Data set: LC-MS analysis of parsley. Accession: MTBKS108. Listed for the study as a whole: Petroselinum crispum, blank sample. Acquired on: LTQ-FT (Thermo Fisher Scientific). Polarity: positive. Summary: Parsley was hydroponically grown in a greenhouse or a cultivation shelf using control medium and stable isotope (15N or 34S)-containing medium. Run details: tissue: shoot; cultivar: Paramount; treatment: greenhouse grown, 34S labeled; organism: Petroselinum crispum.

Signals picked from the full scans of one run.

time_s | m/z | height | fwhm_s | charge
6111 | 761.4501 | 2.5e4 | 10 | 1
6111 | 141.6879 | 2.4e4 | 9 | -
6111 | 581.5724 | 2.4e4 | 11 | -
6111 | 526.1803 | 2.1e4 | 12 | -
6111 | 913.6817 | 2.1e4 | 12 | 1
6111 | 649.9866 | 2.0e4 | 15 | -
6113 | 580.3287 | 7.8e4 | 12 | 1
6115 | 824.5560 | 4.3e4 | 18 | 1
6115 | 613.9074 | 3.1e4 | 19 | -
6117 | 796.5240 | 4.7e4 | 10 | 1
6117 | 581.5966 | 4.1e4 | 27 | -
6117 | 728.5252 | 2.1e4 | 34 | -
6120 | 890.5674 | 2.4e4 | 12 | 1
6121 | 505.3327 | 2.8e4 | 20 | 1
6121 | 132.8820 | 2.6e4 | 6 | -
6121 | 480.4515 | 2.5e4 | 32 | -
6121 | 550.3181 | 2.1e4 | 13 | 1
6123 | 706.4076 | 3.4e4 | 14 | 1
6123 | 668.3874 | 2.7e4 | 10 | 1
6123 | 613.8829 | 2.6e4 | 10 | -
6123 | 575.3299 | 2.4e4 | 14 | -
6123 | 581.5620 | 2.3e4 | 9 | -
6124 | 748.4547 | 8.3e4 | 12 | 1
6124 | 734.4388 | 7.8e4 | 14 | 1
6124 | 667.4066 | 5.6e4 | 14 | 1
6124 | 581.5883 | 4.6e4 | 14 | -
6124 | 526.2022 | 4.6e4 | 10 | -
6124 | 650.0092 | 4.0e4 | 29 | -
6124 | 613.8969 | 3.7e4 | 17 | -
6124 | 132.8822 | 3.3e4 | 9 | -
6124 | 480.4475 | 3.1e4 | 15 | -
6124 | 736.6731 | 3.1e4 | 14 | -
6124 | 717.4234 | 3.1e4 | 12 | 1
6124 | 731.4400 | 2.9e4 | 10 | 1
6124 | 485.2789 | 2.8e4 | 10 | -
6124 | 1104.9997 | 2.4e4 | 24 | -
6128 | 744.5079 | 1.1e5 | 25 | 1
6130 | 702.4817 | 4.7e4 | 18 | 1
6130 | 780.5307 | 4.1e4 | 12 | 1
6130 | 581.5797 | 3.7e4 | 30 | -
6130 | 1074.6504 | 2.2e4 | 12 | 1
6132 | 600.4200 | 2.5e4 | 10 | -
6133 | 783.4696 | 6.7e4 | 11 | 1
6133 | 799.4433 | 2.6e4 | 10 | 1
6133 | 649.9750 | 2.0e4 | 8 | -
6135 | 761.4873 | 6.3e4 | 11 | 1
6135 | 613.8857 | 3.6e4 | 26 | -
6135 | 736.6581 | 2.9e4 | 29 | -
6135 | 124.0764 | 2.8e4 | 6 | -
6136 | 526.1900 | 4.8e4 | 26 | -
6136 | 581.5731 | 4.7e4 | 25 | -
6136 | 649.9957 | 4.6e4 | 17 | -
6136 | 690.6182 | 3.0e4 | 26 | -
6136 | 480.4338 | 3.0e4 | 17 | -
6136 | 552.4956 | 2.8e4 | 28 | -
6138 | 620.3995 | 4.7e4 | 12 | 1
6138 | 620.4063 | 3.2e4 | 12 | 1
6138 | 441.2527 | 3.1e4 | 12 | -
6138 | 620.3182 | 2.5e4 | 13 | 1
6138 | 623.2333 | 2.1e4 | 12 | -
6140 | 526.1985 | 4.0e4 | 75 | -
6140 | 624.3623 | 4.0e4 | 12 | 1
6140 | 531.3035 | 3.9e4 | 12 | -
6140 | 673.3975 | 3.8e4 | 10 | 1
6140 | 687.4133 | 3.5e4 | 8 | -
6140 | 661.3971 | 3.2e4 | 8 | -
6140 | 1381.1906 | 3.0e4 | 24 | -
6140 | 480.4415 | 2.9e4 | 57 | -
6140 | 676.4332 | 2.6e4 | 12 | -
6140 | 514.2911 | 2.4e4 | 13 | -
6140 | 621.3971 | 2.3e4 | 12 | 1
6140 | 662.3815 | 2.0e4 | 12 | -
6141 | 526.1858 | 3.5e4 | 10 | -
6141 | 1104.9652 | 2.7e4 | 27 | -
6143 | 650.0056 | 3.5e4 | 28 | -
6147 | 1030.6263 | 2.5e4 | 13 | 1
6147 | 617.4228 | 2.2e4 | 13 | -
6148 | 866.5458 | 7.7e4 | 13 | 1
6148 | 577.3093 | 3.4e4 | 4 | -
6149 | 822.5400 | 5.7e4 | 23 | -
6149 | 480.4523 | 2.2e4 | 11 | -
6151 | 708.4230 | 9.7e4 | 11 | 1
6151 | 650.0258 | 5.2e4 | 11 | -
6151 | 480.4577 | 3.8e4 | 11 | -
6151 | 552.5213 | 2.9e4 | 11 | -
6151 | 115.2707 | 2.7e4 | 7 | -
6151 | 553.2964 | 2.5e4 | 20 | 1
6151 | 850.0170 | 2.2e4 | 13 | -
6152 | 613.9063 | 2.8e4 | 15 | -
6152 | 690.6414 | 2.7e4 | 15 | -
6152 | 397.2262 | 2.4e4 | 12 | -
6152 | 576.2994 | 2.3e4 | 12 | 1
6152 | 736.6826 | 2.3e4 | 15 | -
6154 | 577.3585 | 9.5e4 | 6 | 1
6154 | 632.4068 | 5.6e4 | 12 | 1
6154 | 643.3863 | 5.3e4 | 10 | 1
6154 | 617.3706 | 4.7e4 | 10 | -
6154 | 613.8775 | 3.6e4 | 20 | -
6154 | 470.2648 | 2.5e4 | 15 | -
6156 | 597.2553 | 9.0e4 | 13 | 1
